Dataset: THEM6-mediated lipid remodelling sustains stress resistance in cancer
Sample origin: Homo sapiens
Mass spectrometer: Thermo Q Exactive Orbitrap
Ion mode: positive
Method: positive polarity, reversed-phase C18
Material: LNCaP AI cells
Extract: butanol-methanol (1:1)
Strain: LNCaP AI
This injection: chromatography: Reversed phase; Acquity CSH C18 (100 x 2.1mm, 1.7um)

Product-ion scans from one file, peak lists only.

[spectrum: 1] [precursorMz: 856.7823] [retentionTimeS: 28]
     Ion m/z    intensity
-------------------------
    415.2544          999
    723.4476          455
    502.3227          450
    810.4969          444
    634.0268          369
    441.2685          336
    476.3093          330
    767.4643          317
    635.3849          311
    442.6391          289
    603.0941          286
    546.3499          271
$$$$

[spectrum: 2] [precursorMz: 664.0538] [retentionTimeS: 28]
     Ion m/z    intensity
-------------------------
    415.2558          999
$$$$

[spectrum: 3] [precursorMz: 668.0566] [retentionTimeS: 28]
     Ion m/z    intensity
-------------------------
   3679.6279          999
   3810.6277          951
   3651.2935          864
   2217.6936          798
   1571.5156          760
    941.6151          736
    788.8155          693
$$$$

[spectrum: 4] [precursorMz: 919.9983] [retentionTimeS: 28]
     Ion m/z    intensity
-------------------------
    529.3251          999
    415.2545          983
    441.2707          943
    855.5232          894
    591.3661          865
    485.2986          842
    414.2712          838
    634.4047          773
    590.3827          715
    723.4486          683
    652.4146          662
    854.5273          649
    740.4594          633
    846.2288          622
    459.2846          579
    512.5781          566
    439.2513          494
    617.3835          490
$$$$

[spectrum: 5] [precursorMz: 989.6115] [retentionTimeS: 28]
     Ion m/z    intensity
-------------------------
    485.2997          999
    635.3953          997
    459.2825          873
    811.5031          777
    898.5551          752
    916.5687          728
    441.2698          707
    960.5927          703
    986.6167          698
    943.5836          697
    547.3453          695
    590.3765          673
    415.2561          647
    828.5182          597
    767.4648          594
    502.3245          579
    458.2948          573
    529.3262          549
    746.1279          539
    749.4484          527
    679.4113          493
    768.4547          491
    414.2677          491
$$$$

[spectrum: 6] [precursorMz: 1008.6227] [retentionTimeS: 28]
     Ion m/z    intensity
-------------------------
    503.3079          999
    722.4520          983
    987.6116          917
    749.4603          914
    810.5146          908
    546.3475          889
    441.2692          825
    450.2942          823
    511.4033          669
$$$$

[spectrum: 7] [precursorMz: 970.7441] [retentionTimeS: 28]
     Ion m/z    intensity
-------------------------
    441.2706          999
    485.2962          845
    872.5408          420
    415.2554          401
    617.3812          396
    590.3738          359
    459.2812          355
    591.3672          339
    414.2694          321
    898.5571          318
    855.5214          309
    678.4382          298
    573.3527          296
    943.5788          295
    811.4954          292
    564.3627          291
    828.5198          277
    547.3339          266
    458.2938          265
    960.5888          259
    782.4857          257
    635.3917          252
    503.3089          237
    679.4285          223
$$$$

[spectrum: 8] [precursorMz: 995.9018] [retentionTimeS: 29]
     Ion m/z    intensity
-------------------------
    547.3368          999
    635.3876          951
    441.2724          944
    987.6116          944
    899.5511          930
    529.3165          925
    942.5918          893
    442.2698          874
    696.4410          845
    546.3474          839
    415.2541          809
    459.2821          798
    441.8676          644
    405.6323          588
$$$$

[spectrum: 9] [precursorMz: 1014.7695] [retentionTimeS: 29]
     Ion m/z    intensity
-------------------------
    987.6099          999
    590.3773          897
    485.2965          693
    722.4449          661
    960.6125          622
    414.2694          590
    552.1862          554
    458.2968          495
$$$$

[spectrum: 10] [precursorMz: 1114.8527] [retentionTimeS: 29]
     Ion m/z    intensity
-------------------------
    441.2714          999
   1092.6692          496
    591.3704          465
    986.6080          449
    485.2990          446
    854.5327          445
    458.2964          413
    529.3215          411
    881.5356          384
   1031.6373          381
    459.2863          374
   1030.6389          358
    943.5652          347
    810.5105          312
    502.3276          306
    784.5066          305
    898.5558          302
    590.3789          294
    414.2688          282
    855.5254          276
    503.3047          270
    660.4194          257
   1004.6128          255
    576.3690          252
    485.9484          232
$$$$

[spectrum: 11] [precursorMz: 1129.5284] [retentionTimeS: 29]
     Ion m/z    intensity
-------------------------
    459.2827          999
    441.2685          992
   1075.6628          862
    899.5702          847
   1118.6846          790
   1092.6699          782
    898.5743          732
   1048.6588          714
   1082.5994          675
    942.6057          649
   1119.6938          637
    963.4908          618
    502.3215          616
    485.2934          607
    617.3690          605
    573.3530          588
    436.6718          567
$$$$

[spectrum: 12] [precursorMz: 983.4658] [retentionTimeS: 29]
     Ion m/z    intensity
-------------------------
    415.2554          999
    899.5527          973
    414.2691          955
    503.3084          948
    547.3398          928
    441.2707          921
    855.5295          847
    767.4728          800
    766.4794          737
    590.3840          721
    591.3635          659
    617.3755          633
    805.8307          613
    696.4409          612
    679.4197          609
    678.4282          607
    828.5291          605
    960.5852          569
    722.4559          564
    546.3463          556
    439.2616          532
    459.2929          495
$$$$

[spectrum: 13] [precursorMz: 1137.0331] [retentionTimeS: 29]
     Ion m/z    intensity
-------------------------
    485.2987          999
   1068.0409          842
   1102.8040          824
    504.3123          758
    549.4417          748
    400.7797          745
    545.9066          705
    439.2603          697
    514.3546          697
    529.3304          689
    555.1271          664
    505.2922          657
$$$$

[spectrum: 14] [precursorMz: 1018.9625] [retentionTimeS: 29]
     Ion m/z    intensity
-------------------------
    415.2542          999
    634.4015          932
    441.2726          900
    872.5433          815
    503.3098          804
    942.5928          730
    766.4939          671
    458.2954          668
    590.3830          632
    854.5374          619
    986.6064          604
    722.4521          603
    943.5807          589
    485.2982          582
    459.2801          579
    987.6151          564
    922.0925          554
    529.3243          549
    767.4785          530
    679.4152          515
    414.2700          499
    439.2528          487
    847.8419          441
    447.4247          402
    581.9753          398
    449.6068          390
$$$$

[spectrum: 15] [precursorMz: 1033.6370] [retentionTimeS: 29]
     Ion m/z    intensity
-------------------------
    529.3241          999
    415.2571          970
    485.2975          924
    987.6031          888
    441.2702          887
    547.3377          531
    723.4489          502
    459.2828          498
    899.5491          471
    573.3514          434
    767.4744          422
    810.5125          402
    635.3922          397
   1031.6378          374
   1030.6454          364
    678.4279          363
    986.6092          362
    458.2945          360
    591.3697          359
    855.5300          358
   1004.6213          351
    881.5278          345
    617.3721          321
    854.5368          299
    414.2710          282
    970.3080          280
    503.3092          278
    696.4326          276
$$$$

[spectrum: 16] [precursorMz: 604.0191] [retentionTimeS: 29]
     Ion m/z    intensity
-------------------------
    415.2558          999
    459.2831          548
    547.3366          481
    503.3115          433
    416.2615          376
    441.2746          337
    442.2808          332
    505.7893          281
$$$$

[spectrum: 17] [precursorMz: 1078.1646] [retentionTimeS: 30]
     Ion m/z    intensity
-------------------------
    441.2707          999
    415.2556          475
    986.6182          396
    916.5679          378
    722.4524          370
    740.4609          350
   1075.6697          339
   1031.6302          338
    810.5039          322
    503.3112          318
    608.3887          308
   1075.1598          291
    485.2980          291
   1060.6699          289
    529.3184          287
    458.2980          279
    546.3592          278
    414.2700          256
   1004.6205          251
    917.5778          249
    591.3615          246
    517.5848          216
    863.3331          213
    731.2787          207
    409.3848          178
$$$$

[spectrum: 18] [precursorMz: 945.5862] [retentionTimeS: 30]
     Ion m/z    intensity
-------------------------
    441.2690          999
    459.2819          977
    723.4478          933
    415.2594          875
    898.5599          847
    573.3480          529
    529.3235          523
    485.2982          484
    414.2708          465
    679.4250          445
    458.2990          436
    943.5791          435
    591.3658          425
    899.5557          418
    547.3351          410
    855.5283          393
    749.4471          391
    810.5204          383
    767.4781          363
    546.3498          363
    678.4270          332
    766.4909          319
    680.4264          318
    784.4989          310
    872.5446          304
    483.2788          296
    617.3755          293
    740.4714          286
$$$$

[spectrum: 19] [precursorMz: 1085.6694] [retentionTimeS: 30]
     Ion m/z    intensity
-------------------------
    441.2699          999
    459.2809          675
    855.5341          669
    458.2986          628
    766.4783          618
    724.4465          616
    573.3578          609
    986.6190          596
    696.4381          586
    514.1349          530
    800.7343          520
    485.3004          519
    503.3080          511
    537.4268          440
$$$$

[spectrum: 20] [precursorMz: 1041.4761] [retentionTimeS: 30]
     Ion m/z    intensity
-------------------------
    441.2726          999
    987.6261          522
    502.3218          490
    810.5125          481
    458.2940          439
    811.5056          425
    547.3367          395
    723.4445          379
    854.5448          374
    855.5280          374
    546.3484          362
   1031.6387          361
    415.2569          352
    414.2679          352
    899.5475          351
    705.4391          327
    529.3281          321
    485.2983          320
    784.4952          317
    635.3912          316
    657.1111          309
    740.4598          309
    442.2726          280
    573.3493          272
    743.4695          271
    617.3803          267
    459.2813          264
    408.9236          260
$$$$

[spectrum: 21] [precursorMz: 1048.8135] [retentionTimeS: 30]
     Ion m/z    intensity
-------------------------
    503.3171          999
   1030.6183          998
    414.2682          991
    661.4010          940
    441.2686          931
    663.4095          902
    634.4014          892
    766.4888          883
    987.6078          871
    591.3631          829
    811.5075          808
    635.3925          791
    986.6075          767
    458.2964          738
    679.4240          661
    723.4490          638
    476.3012          629
    968.9053          627
    738.4550          621
    553.4037          601
    529.3339          601
    483.1515          588
    409.0925          495
$$$$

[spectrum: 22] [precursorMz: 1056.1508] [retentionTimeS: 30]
     Ion m/z    intensity
-------------------------
    459.2866          999
    854.5319          983
    986.6081          895
    960.6071          852
    547.3342          834
    485.2980          787
    722.2573          770
   1031.6376          735
    724.7431          711
    767.4610          698
    872.5453          692
    441.2715          669
    634.4073          663
    502.3227          651
    811.4996          648
    541.4480          642
    837.4955          628
    527.3065          597
    771.1347          580
    414.2729          525
    432.2795          523
$$$$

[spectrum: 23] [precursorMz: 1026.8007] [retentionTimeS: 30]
     Ion m/z    intensity
-------------------------
    441.2714          999
    617.3773          373
    986.6221          363
    899.5543          353
    573.3450          338
    414.2707          331
    995.6190          315
    485.2976          310
    810.5100          298
    811.4935          295
    415.2560          277
   1004.6227          276
    459.2829          275
    828.5049          273
    859.1800          269
    591.3693          268
    546.3406          258
    458.2943          255
    852.5129          248
    628.2353          236
    502.3242          230
    791.8286          226
$$$$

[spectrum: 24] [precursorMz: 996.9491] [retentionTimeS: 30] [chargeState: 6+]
     Ion m/z    intensity
-------------------------
    899.5487          999
    854.5381          460
    441.2709          444
   1118.7001          414
    547.3354          414
    969.5678          387
    414.2706          366
   3593.7102          362
   1162.7112          362
   1268.7599          341
    767.4734          340
    652.4246          328
   1086.6989          326
   1156.1260          320
    680.4221          318
    742.9144          315
    529.3224          312
    503.3165          254
$$$$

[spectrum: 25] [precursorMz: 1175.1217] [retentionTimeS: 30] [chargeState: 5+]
     Ion m/z    intensity
-------------------------
   5056.3091          999
   2803.3599          915
   1251.7524          809
    837.1443          580
$$$$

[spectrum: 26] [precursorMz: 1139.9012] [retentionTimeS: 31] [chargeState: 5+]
     Ion m/z    intensity
-------------------------
   4872.0176          999
   2557.4719          827
   4044.8599          786
   1047.5819          756
   1722.5878          678
   1826.5248          648
   1573.7766          625
    826.3521          613
$$$$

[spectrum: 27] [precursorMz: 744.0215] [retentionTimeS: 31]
     Ion m/z    intensity
-------------------------
    415.2559          999
    547.3351          600
    503.3111          556
    534.0091          534
$$$$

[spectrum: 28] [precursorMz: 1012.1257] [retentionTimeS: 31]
     Ion m/z    intensity
-------------------------
    899.5523          999
    960.5851          979
    441.2726          865
    485.3008          799
    898.5640          652
    855.5093          650
    459.2803          628
    869.2679          600
    590.3766          572
    767.4736          572
    738.4606          571
    547.5673          551
    546.3489          517
    505.0898          471
$$$$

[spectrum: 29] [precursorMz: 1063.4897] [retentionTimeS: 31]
     Ion m/z    intensity
-------------------------
    811.5076          999
    441.2725          711
    854.0721          633
    547.3359          600
   1000.5878          591
    415.2545          573
    485.2987          558
    723.4429          538
    617.3802          532
    590.3861          486
    529.3316          432
$$$$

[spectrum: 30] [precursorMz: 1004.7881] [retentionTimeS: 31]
     Ion m/z    intensity
-------------------------
    942.6006          999
    917.5795          931
    485.2966          876
    441.2707          841
    899.5600          814
    414.2674          792
    547.3370          729
    549.0610          629
$$$$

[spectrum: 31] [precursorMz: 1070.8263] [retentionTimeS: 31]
     Ion m/z    intensity
-------------------------
   1030.6442          999
    529.3255          892
    485.2963          876
    502.3237          770
    547.3381          744
    779.4543          722
    577.8091          716
    585.1019          691
    413.4300          654
    706.8858          613
    546.3511          611
$$$$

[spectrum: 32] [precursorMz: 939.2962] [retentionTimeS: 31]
     Ion m/z    intensity
-------------------------
    414.2750          999
    898.5547          987
    608.3810          922
    710.5132          880
    503.3102          829
    502.3195          757
    846.2981          756
$$$$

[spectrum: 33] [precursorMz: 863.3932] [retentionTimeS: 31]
     Ion m/z    intensity
-------------------------
    668.0224          999
    855.5277          527
    415.2554          503
$$$$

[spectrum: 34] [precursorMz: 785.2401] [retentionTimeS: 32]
     Ion m/z    intensity
-------------------------
    441.2710          999
    739.7678          756
    678.0449          693
    608.3921          689
    589.1954          657
    437.2854          621
    415.2508          606
$$$$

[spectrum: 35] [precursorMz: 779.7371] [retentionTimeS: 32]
     Ion m/z    intensity
-------------------------
    503.3145          999
    441.2660          893
    444.1375          891
$$$$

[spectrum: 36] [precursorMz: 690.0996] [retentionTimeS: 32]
     Ion m/z    intensity
-------------------------
    503.3057          999
    566.2831          718
$$$$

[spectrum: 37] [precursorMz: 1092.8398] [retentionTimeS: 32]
     Ion m/z    intensity
-------------------------
    836.3032          999
    881.5438          932
   1000.3417          928
    788.5143          899
    667.1052          891
    475.2484          767
$$$$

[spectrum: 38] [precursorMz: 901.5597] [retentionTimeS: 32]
     Ion m/z    intensity
-------------------------
    485.2989          999
    591.3633          853
    898.5562          797
    681.3786          744
    406.3246          688
$$$$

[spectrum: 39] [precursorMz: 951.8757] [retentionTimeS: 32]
     Ion m/z    intensity
-------------------------
    436.5322          999
$$$$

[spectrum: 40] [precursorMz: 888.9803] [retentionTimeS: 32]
     Ion m/z    intensity
-------------------------
    414.2721          999
    691.7313          779
    531.3388          774
$$$$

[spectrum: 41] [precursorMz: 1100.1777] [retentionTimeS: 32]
     Ion m/z    intensity
-------------------------
   1048.9918          999
    992.4078          816
$$$$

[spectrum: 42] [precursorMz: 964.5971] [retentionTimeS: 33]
     Ion m/z    intensity
-------------------------
    485.3091          999
    453.4975          872
$$$$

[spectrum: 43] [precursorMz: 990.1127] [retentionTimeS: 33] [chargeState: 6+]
     Ion m/z    intensity
-------------------------
   5508.5552          999
   3030.5110          838
   2749.2842          796
   1515.9348          740
    967.5688          735
   1533.9843          717
    615.5030          655
   1069.3087          620
$$$$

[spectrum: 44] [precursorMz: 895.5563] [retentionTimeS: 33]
     Ion m/z    intensity
-------------------------
    657.3801          999
    552.1307          892
$$$$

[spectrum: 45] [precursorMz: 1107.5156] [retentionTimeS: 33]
     Ion m/z    intensity
-------------------------
    654.5883          999
    600.6122          891
    657.6449          867
    430.0555          763
$$$$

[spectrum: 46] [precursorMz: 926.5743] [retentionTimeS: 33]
     Ion m/z    intensity
-------------------------
    573.3544          999
    742.5110          887
    437.2753          863
    500.1009          797
    452.5158          794
    440.6346          715
$$$$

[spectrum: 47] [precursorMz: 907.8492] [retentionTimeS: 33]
     Ion m/z    intensity
-------------------------
    493.4444          999
    427.7816          901
$$$$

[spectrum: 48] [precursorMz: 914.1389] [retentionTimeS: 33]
     Ion m/z    intensity
-------------------------
    868.8436          999
$$$$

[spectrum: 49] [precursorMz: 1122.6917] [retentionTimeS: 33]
     Ion m/z    intensity
-------------------------
   3397.5193          999
   5602.7695          976
   2174.0776          818
$$$$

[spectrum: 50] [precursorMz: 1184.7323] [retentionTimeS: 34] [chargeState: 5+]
     Ion m/z    intensity
-------------------------
   5919.9395          999
   1224.8936          932
    581.9048          803
    583.3617          590
$$$$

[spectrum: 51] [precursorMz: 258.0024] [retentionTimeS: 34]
     Ion m/z    intensity
-------------------------
    104.1068          999
    184.0730           39
    124.9996           36
     86.0963           26
     60.0810           11
$$$$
